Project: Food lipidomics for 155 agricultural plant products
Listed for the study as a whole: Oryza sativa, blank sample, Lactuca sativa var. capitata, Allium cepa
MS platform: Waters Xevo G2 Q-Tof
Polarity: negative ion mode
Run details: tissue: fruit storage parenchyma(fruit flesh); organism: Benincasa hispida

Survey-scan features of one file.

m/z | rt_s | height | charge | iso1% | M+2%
148.052 | 309 | 2.2e2 | - | - | -
106.042 | 309 | 3.2e2 | - | - | -
628.556 | 309 | 1.9e2 | - | - | -
255.822 | 309 | 2.4e2 | - | - | -
910.623 | 309 | 1.9e2 | - | - | -
739.570 | 310 | 5.6e2 | - | - | -
831.600 | 310 | 2.7e2 | - | - | -
740.582 | 310 | 2.3e2 | - | - | -
723.535 | 310 | 5.1e2 | - | - | -
124.052 | 310 | 2.2e2 | - | - | -
669.453 | 310 | 3.3e2 | - | - | -
927.559 | 310 | 3.0e2 | - | - | -
860.651 | 310 | 1.9e2 | - | - | -
653.595 | 310 | 3.8e2 | - | - | -
859.673 | 310 | 1.9e2 | - | - | -
221.838 | 311 | 4.9e2 | - | - | -
830.594 | 311 | 2.6e2 | - | - | -
714.508 | 311 | 2.5e2 | - | - | -
845.615 | 311 | 2.2e2 | - | - | -
826.557 | 311 | 1.8e2 | 1 | 50 | -
767.571 | 311 | 1.8e2 | - | - | -
320.711 | 311 | 4.8e2 | - | - | -
670.452 | 311 | 1.9e2 | - | - | -
130.041 | 311 | 1.9e2 | - | - | -
940.585 | 311 | 3.8e2 | - | - | -
159.979 | 311 | 2.3e2 | - | - | -
751.563 | 311 | 2.3e2 | - | - | -
101.933 | 311 | 2.2e2 | - | - | -
732.606 | 312 | 2.9e2 | - | - | -
736.626 | 312 | 2.6e2 | - | - | -
148.050 | 312 | 2.2e2 | - | - | -
255.819 | 312 | 1.9e2 | - | - | -
940.538 | 312 | 2.4e2 | - | - | -
653.587 | 312 | 5.1e2 | - | - | -
199.806 | 312 | 3.9e2 | - | - | -
759.616 | 312 | 2.8e2 | - | - | -
802.561 | 312 | 2.8e2 | - | - | -
901.687 | 312 | 2.3e2 | - | - | -
848.602 | 312 | 3.3e2 | - | - | -
738.605 | 312 | 3.2e2 | - | - | -
299.206 | 312 | 3.2e2 | - | - | -
826.573 | 312 | 2.0e2 | - | - | -
219.850 | 313 | 3.4e2 | - | - | -
700.604 | 313 | 2.9e2 | - | - | -
693.448 | 313 | 2.8e2 | - | - | -
846.626 | 313 | 4.5e2 | - | - | -
750.559 | 313 | 4.4e2 | - | - | -
669.445 | 313 | 3.4e2 | - | - | -
717.609 | 313 | 4.4e2 | - | - | -
814.569 | 313 | 3.7e2 | - | - | -
144.882 | 313 | 2.3e2 | - | - | -
697.489 | 313 | 1.8e2 | - | - | -
742.619 | 313 | 1.8e2 | - | - | -
654.589 | 313 | 1.7e2 | - | - | -
1032.546 | 313 | 1.6e2 | - | - | -
869.602 | 313 | 3.1e2 | - | - | -
859.631 | 313 | 2.3e2 | - | - | -
873.646 | 313 | 2.3e2 | - | - | -
828.575 | 314 | 1.9e2 | - | - | -
670.461 | 314 | 1.9e2 | - | - | -
672.471 | 314 | 1.8e2 | - | - | -
144.927 | 314 | 1.8e2 | - | - | -
243.900 | 314 | 1.7e2 | - | - | -
221.843 | 314 | 2.4e2 | - | - | -
322.717 | 314 | 3.6e2 | - | - | -
771.602 | 314 | 2.5e2 | - | - | -
945.649 | 315 | 3.7e2 | - | - | -
144.883 | 315 | 3.3e2 | - | - | -
199.806 | 315 | 2.7e2 | - | - | -
854.605 | 315 | 3.7e2 | - | - | -
1023.542 | 316 | 5.2e2 | - | - | -
946.662 | 316 | 3.0e2 | - | - | -
954.518 | 316 | 2.9e2 | 1 | 75 | -
960.611 | 317 | 2.8e2 | - | - | -
845.674 | 317 | 2.6e2 | - | - | -
970.698 | 317 | 1.7e2 | - | - | -
917.655 | 318 | 2.8e2 | - | - | -
932.667 | 321 | 2.9e2 | - | - | -
930.679 | 321 | 2.6e2 | - | - | -
136.055 | 321 | 1.9e2 | - | - | -
139.005 | 321 | 1.9e2 | - | - | -
671.469 | 322 | 3.2e2 | - | - | -
871.615 | 322 | 1.9e2 | - | - | -
858.619 | 322 | 4.5e2 | - | - | -
324.717 | 322 | 2.2e2 | - | - | -
136.051 | 322 | 2.0e2 | - | - | -
840.597 | 322 | 4.1e2 | - | - | -
106.043 | 322 | 2.3e2 | - | - | -
771.580 | 322 | 2.1e2 | - | - | -
146.879 | 322 | 2.0e2 | - | - | -
199.803 | 323 | 3.9e2 | - | - | -
197.808 | 323 | 5.2e2 | - | - | -
690.582 | 323 | 3.2e2 | - | - | -
159.977 | 323 | 3.1e2 | - | - | -
803.578 | 323 | 3.6e2 | - | - | -
938.548 | 323 | 2.4e2 | - | - | -
693.446 | 323 | 1.9e2 | - | - | -
318.718 | 323 | 1.7e2 | - | - | -
221.842 | 323 | 2.7e2 | - | - | -
904.650 | 323 | 1.6e2 | - | - | -
